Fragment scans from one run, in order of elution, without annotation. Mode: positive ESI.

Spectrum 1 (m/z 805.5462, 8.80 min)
mz,intensity
805.5457,100
680.6546,6
512.9293,4
681.6521,3
314.2422,3
685.6254,3

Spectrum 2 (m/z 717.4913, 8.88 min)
mz,intensity
717.4878,100
408.2899,5
309.2043,5
661.3444,4
310.2114,4

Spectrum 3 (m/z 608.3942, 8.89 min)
mz,intensity
244.1546,100
482.3843,85
313.2751,52
226.1440,30
183.0428,27
483.3837,24
124.1106,19
245.1560,15
314.2798,11
152.1040,7
155.0097,6
170.1127,6
421.2752,5
227.1493,5
109.1024,5
201.0525,5
125.0963,4

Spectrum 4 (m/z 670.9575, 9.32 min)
mz,intensity
670.9548,100
667.3925,10
668.4140,9
575.5215,8
669.3981,7
575.4753,6

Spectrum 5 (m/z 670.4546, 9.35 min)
mz,intensity
670.4543,100
667.3972,8
668.4023,5
575.5024,5
283.2650,4

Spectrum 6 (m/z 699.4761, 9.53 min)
mz,intensity
699.4774,100
262.2496,7
697.3761,6
573.4813,4
637.3485,4
599.5001,4

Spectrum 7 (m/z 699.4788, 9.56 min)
mz,intensity
699.4728,100
573.4891,7
575.5038,4
601.5138,4

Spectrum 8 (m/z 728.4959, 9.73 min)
mz,intensity
728.4968,100
552.4981,81
570.5106,39
280.2639,27
298.2748,25
262.2546,20
534.4883,19
553.5048,18
571.5125,9
263.2402,7
272.2601,6
108.0855,5
281.2574,5
725.8094,4
516.4809,4
725.4333,4
599.5032,4
535.4982,3

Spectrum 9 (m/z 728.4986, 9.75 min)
mz,intensity
728.4972,100
552.5021,14
570.5108,9
280.2639,6
553.5079,5
262.2529,3
534.4864,3
599.4237,3
298.2696,3
245.2255,3
601.5197,3
447.2918,2
272.2603,2
571.5078,2
215.1453,2

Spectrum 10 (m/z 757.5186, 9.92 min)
mz,intensity
757.5184,100
755.4473,13
184.0710,10
629.4423,7
531.4041,3
630.4391,2
630.5157,2
679.4567,2

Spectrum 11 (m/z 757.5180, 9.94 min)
mz,intensity
757.5186,100
755.4529,8
184.0742,6
186.1233,3
629.4351,3
664.6270,3
531.4048,2
630.4483,2
629.5443,2
117.0924,2
505.3250,1

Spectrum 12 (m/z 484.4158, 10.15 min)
mz,intensity
484.4158,100
176.0710,11
232.1331,10
159.0674,9
428.3551,8
214.1208,5
145.0623,5
189.0903,3

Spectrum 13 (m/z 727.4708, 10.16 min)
mz,intensity
727.4726,100
276.2679,7
599.5060,7
601.5227,5
622.0278,4
704.9570,3
600.4985,3
704.4788,3
602.5356,3
704.9154,2
264.2660,2
550.5192,2
276.2368,2
724.5099,2

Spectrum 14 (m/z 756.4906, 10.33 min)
mz,intensity
756.4910,100
313.2734,14
335.2580,7
261.2219,6
184.0736,5
573.4846,5
734.5025,4
733.9890,3
314.2816,3
629.5143,3
733.4814,3
135.1136,2
336.2559,2
631.5745,2
496.3291,2
574.4888,2
467.3074,2
373.2771,2

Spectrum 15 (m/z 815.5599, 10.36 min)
mz,intensity
815.5583,100
692.6571,10
686.6102,7
184.0729,6
685.6205,4
687.6199,4
693.6606,3
813.5118,3
447.2896,2
679.4534,1
688.6149,1
795.5256,1
737.5093,1
563.3726,1
186.1216,1
280.2657,1
317.2500,1
573.4927,1

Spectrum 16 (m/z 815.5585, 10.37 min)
mz,intensity
815.5595,100
692.6544,10
686.6154,9
685.6147,5
184.0731,4
693.6640,4
687.6109,3
389.2529,2
447.2917,2
621.4156,1
813.6934,1
813.5157,1
149.1321,1
814.0493,1
813.6117,1
183.0430,1
186.1234,1
298.2664,1

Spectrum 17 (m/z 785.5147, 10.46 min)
mz,intensity
785.5121,100
184.0726,13
657.5832,6
659.5903,4
660.6092,3
763.5173,3
762.5185,2
664.6035,2
533.3342,2
397.3698,2
649.4141,2
284.8102,2
662.6388,2

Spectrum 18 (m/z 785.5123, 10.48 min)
mz,intensity
785.5134,100
184.0732,7
659.6011,5
657.5826,5
87.0439,3
762.5074,3
764.0171,3
763.0078,3
660.5984,2
601.5168,2
658.5842,2
649.4148,2
763.5074,2
533.3448,2

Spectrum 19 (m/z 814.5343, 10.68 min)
mz,intensity
814.5330,100
685.6135,38
686.6145,18
692.6570,10
687.6157,10
335.2563,4
261.2204,4
184.0738,4
243.2167,3
183.0412,3
298.2728,3
707.4490,3
425.3949,3

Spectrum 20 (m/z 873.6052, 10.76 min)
mz,intensity
873.6017,100
685.6172,2
175.1312,2
621.4294,2
563.3762,2
447.2937,2
795.5451,2
737.4935,2
186.1272,1
686.6137,1
679.4583,1

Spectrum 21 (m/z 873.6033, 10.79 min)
mz,intensity
873.5994,100
685.6134,4
447.2929,3
175.1301,3
795.5517,2
389.2572,2
186.1224,2
99.0802,1
563.3848,1
115.0746,1
215.1495,1

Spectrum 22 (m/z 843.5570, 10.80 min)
mz,intensity
843.5546,100
591.3786,3
475.2869,3
821.0644,3
87.0439,3
840.6569,3
714.6337,2
533.3326,2
823.5375,2
261.1699,2
707.4449,2
775.5291,2
649.4185,2
820.5599,1
841.6588,1
821.5483,1
765.5037,1
841.5818,1

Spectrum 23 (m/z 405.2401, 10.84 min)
mz,intensity
373.0917,100
403.1402,23
374.0942,21
388.1179,10
327.0858,6
355.0785,5
358.0706,5
375.0993,4
356.0797,4
374.0567,4
93.0684,3
389.1133,3

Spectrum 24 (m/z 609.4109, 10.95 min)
mz,intensity
609.4119,100
310.3080,6
325.3310,4

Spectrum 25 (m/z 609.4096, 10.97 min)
mz,intensity
609.4119,100
607.5260,6
505.3292,5

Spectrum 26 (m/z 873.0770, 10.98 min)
mz,intensity
873.0756,100
533.3326,2
649.4081,2
707.4437,2
87.0451,2
475.2878,2
417.2489,2
765.4952,2
591.3690,1
685.6225,1
200.1217,1
870.0913,1

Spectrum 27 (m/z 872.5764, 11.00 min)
mz,intensity
872.5753,100
707.4481,4
200.1242,3
850.0670,3
685.6143,2
101.0955,2
591.3763,2
229.1460,2

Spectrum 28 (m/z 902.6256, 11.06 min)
mz,intensity
902.6210,100
186.1232,3
215.1460,3
737.4967,2

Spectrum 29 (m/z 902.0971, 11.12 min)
mz,intensity
902.0992,100
200.1190,3
649.4185,2
707.4395,2
417.2498,2
591.3728,2
475.2792,2
708.4601,2
87.0452,2
284.2680,2
533.3329,2
899.6328,2
206.1376,1
765.4866,1

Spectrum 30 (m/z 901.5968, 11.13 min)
mz,intensity
901.5975,100
707.4542,4
899.6135,2
283.2618,2
591.3740,2
765.4913,2
475.2915,2
881.5746,2
533.3336,2
649.4172,2
823.5482,2
878.5916,1
899.1162,1
87.0443,1
815.0380,1
879.0931,1

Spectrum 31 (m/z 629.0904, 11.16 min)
mz,intensity
629.0949,100
626.3868,6
513.2518,3
625.3913,3

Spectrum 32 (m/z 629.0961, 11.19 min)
mz,intensity
629.0936,100
438.2863,4
380.2390,3
563.3864,3

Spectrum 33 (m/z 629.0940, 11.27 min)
mz,intensity
629.0937,100
389.2466,2
447.2915,2
496.3341,2
626.3074,1
313.7045,1

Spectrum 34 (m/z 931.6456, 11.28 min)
mz,intensity
931.6359,100
737.5084,3
707.4520,2
175.1320,2
765.4977,2
929.6249,2
117.0900,2
679.4702,2
929.1535,2
762.5010,2

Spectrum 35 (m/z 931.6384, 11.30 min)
mz,intensity
931.6324,100
765.4963,3
533.3317,3
929.1623,3
823.5444,2
928.6461,2
649.4171,2
929.6544,2
417.2452,2
707.4567,2
591.3780,2
157.1219,2
881.5770,2
737.4867,2
87.0423,2
447.2902,2
475.2840,2
200.1225,2

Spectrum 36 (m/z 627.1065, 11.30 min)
mz,intensity
624.0341,100
624.3831,29
625.0315,20
625.2973,18
625.3853,16
621.4184,11
623.3806,10
389.2586,9
623.0357,8
447.2901,7
612.7355,7
505.3324,7

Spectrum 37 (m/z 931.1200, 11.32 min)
mz,intensity
931.1202,100
591.3725,3
649.4069,3
200.1216,3
533.3289,2
908.1227,2
707.4519,2
824.5392,2
928.1511,2
928.6352,2
99.0783,1
592.3752,1
823.5291,1
929.1512,1

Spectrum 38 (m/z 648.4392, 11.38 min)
mz,intensity
648.4421,100
648.1074,82
648.7758,64
647.4304,16
647.7673,7
648.7175,5

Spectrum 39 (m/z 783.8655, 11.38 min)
mz,intensity
783.8692,100
659.5991,7
438.2825,6
342.2243,6
655.4857,6
657.5840,5

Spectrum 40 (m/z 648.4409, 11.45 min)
mz,intensity
648.4418,100
438.2883,2
371.2411,1
467.3067,1
389.2448,1
447.2991,1
621.4196,1
632.4094,1
632.7552,1
337.1107,1
409.7666,1
467.8131,1
313.1999,1

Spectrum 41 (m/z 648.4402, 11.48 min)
mz,intensity
648.4396,100
632.4194,2
447.2952,2
389.2497,2
563.3791,1
409.2691,1
621.4270,1
380.2399,1
438.7875,1
282.3144,1
438.2895,1
233.1691,1
632.7552,1
632.0733,1
467.8188,1
645.1181,1
646.5141,1

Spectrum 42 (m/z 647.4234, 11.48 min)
mz,intensity
647.4218,100
632.4229,9
467.3077,7
621.4182,7
505.3344,5
389.2523,5
496.3312,5
409.2673,5
331.2085,5
409.7612,4
313.1959,4
645.4860,4
467.8143,4
186.1274,4

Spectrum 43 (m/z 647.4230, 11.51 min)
mz,intensity
647.4230,100
186.1232,4
505.3422,4
447.2936,4
87.0448,4
632.0742,4
117.0900,4
351.2303,4
438.2891,3
467.3095,3
389.2480,3
632.4255,3
622.4277,3
510.3273,3
563.3746,3

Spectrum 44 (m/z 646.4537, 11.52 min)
mz,intensity
438.2922,100
632.0905,91
380.2422,70
447.2942,67
467.3113,64
409.2694,47
632.4225,46
380.7499,45
643.4303,42

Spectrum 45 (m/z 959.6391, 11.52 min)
mz,intensity
959.6398,100
957.1485,4
475.2860,3
206.1353,3
591.3707,3
823.5410,3
737.5056,3
649.4236,2
795.5491,2

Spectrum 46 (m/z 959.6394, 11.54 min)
mz,intensity
959.6411,100
823.5540,3
649.4161,2
679.4772,2
475.2903,2
881.5840,2

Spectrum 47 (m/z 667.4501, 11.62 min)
mz,intensity
667.4494,100
667.4044,89
667.7862,74
667.1028,37
666.7797,29

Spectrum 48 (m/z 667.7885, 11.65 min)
mz,intensity
667.7891,100
409.2669,4

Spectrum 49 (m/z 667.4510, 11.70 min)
mz,intensity
667.4498,100
651.4328,3
651.7698,2
621.4210,2
394.2397,2
652.1011,2
505.3288,2
554.3954,2
467.3076,2
80.9489,2
481.3108,1
650.4252,1
380.7476,1
533.3422,1

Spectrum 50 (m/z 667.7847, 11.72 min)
mz,intensity
667.7861,100
651.7610,2
438.2882,2
651.4440,2
117.0928,1
652.0938,1
409.2636,1
409.7732,1
447.2992,1
467.3103,1
283.2611,1
371.2390,1
510.3231,1

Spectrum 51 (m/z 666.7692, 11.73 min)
mz,intensity
666.7704,100
651.4424,5
447.2965,5
621.4143,5
510.5630,5
651.7589,5
505.3249,4
563.3741,4
652.1071,4
389.2488,4
380.2397,4
394.2408,4
438.2863,3
475.2760,3
525.8567,3

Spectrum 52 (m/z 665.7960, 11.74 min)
mz,intensity
663.4453,100
663.5054,84
651.4455,76
438.7888,71
467.3091,64
510.5569,60
447.2925,57
389.2545,52
157.0982,50
409.2654,49
554.3671,49
652.0961,47
651.7756,45

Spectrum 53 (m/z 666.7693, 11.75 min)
mz,intensity
666.7693,100
651.7679,8
447.2894,7
651.4336,6
467.2995,5
389.2487,5
175.1368,4
481.3057,4
117.0926,4
409.2647,3
621.4219,3
652.4376,3
496.3333,3
438.2851,3
652.1100,3
481.7960,3
505.3402,3
87.0427,3

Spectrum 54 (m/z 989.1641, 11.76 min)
mz,intensity
989.1652,100
591.3634,5
200.1222,4

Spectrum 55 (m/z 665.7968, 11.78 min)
mz,intensity
651.7783,100
447.2943,94
651.4299,85
438.2892,85
663.4701,70
389.2491,67
516.3430,65
621.4159,63
467.8106,59
438.7892,52
510.5525,48
371.2400,47
175.1365,46
452.2791,46
652.1014,45
505.3417,43

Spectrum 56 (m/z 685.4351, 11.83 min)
mz,intensity
685.4350,100

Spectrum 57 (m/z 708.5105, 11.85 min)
mz,intensity
607.3906,100
663.4523,78
551.3289,77
495.2664,54
608.3959,37
552.3329,35
664.4567,33
496.2708,20
439.2088,11
705.7983,8
609.4004,8
665.4582,6
553.3359,5
497.2790,4
705.4630,4
706.4887,3
610.4206,2

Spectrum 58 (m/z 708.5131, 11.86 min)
mz,intensity
607.3890,100
551.3293,89
663.4536,76
495.2640,56
664.4567,43
608.3939,41
552.3347,29
496.2666,16
439.2024,13
665.4572,10
609.3985,7
705.7950,5
687.4678,4
553.3356,4
440.2122,4
706.4506,4
706.1284,4
706.8160,3

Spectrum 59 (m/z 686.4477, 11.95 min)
mz,intensity
686.4500,100
671.1100,6
671.4404,4
452.2870,3
481.2961,2
670.7791,2
481.8076,2
591.3634,2
525.3504,2
539.8619,2

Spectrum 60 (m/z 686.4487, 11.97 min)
mz,intensity
686.4510,100
671.1130,4
670.7783,4
683.4316,4
559.5228,4
649.4160,3
533.3306,3
684.4327,3
394.2465,3
447.2921,3
475.2805,2
157.0993,2
510.3237,2
671.7762,2
438.7909,2
651.4373,2

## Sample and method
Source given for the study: food metagenome
Instrument: maXis
Study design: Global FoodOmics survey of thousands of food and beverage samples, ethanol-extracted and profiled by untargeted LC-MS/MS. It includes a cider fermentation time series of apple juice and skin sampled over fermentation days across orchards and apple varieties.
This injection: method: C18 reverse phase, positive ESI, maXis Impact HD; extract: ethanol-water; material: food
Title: GFOP - Food - Plate1-26;28
Repository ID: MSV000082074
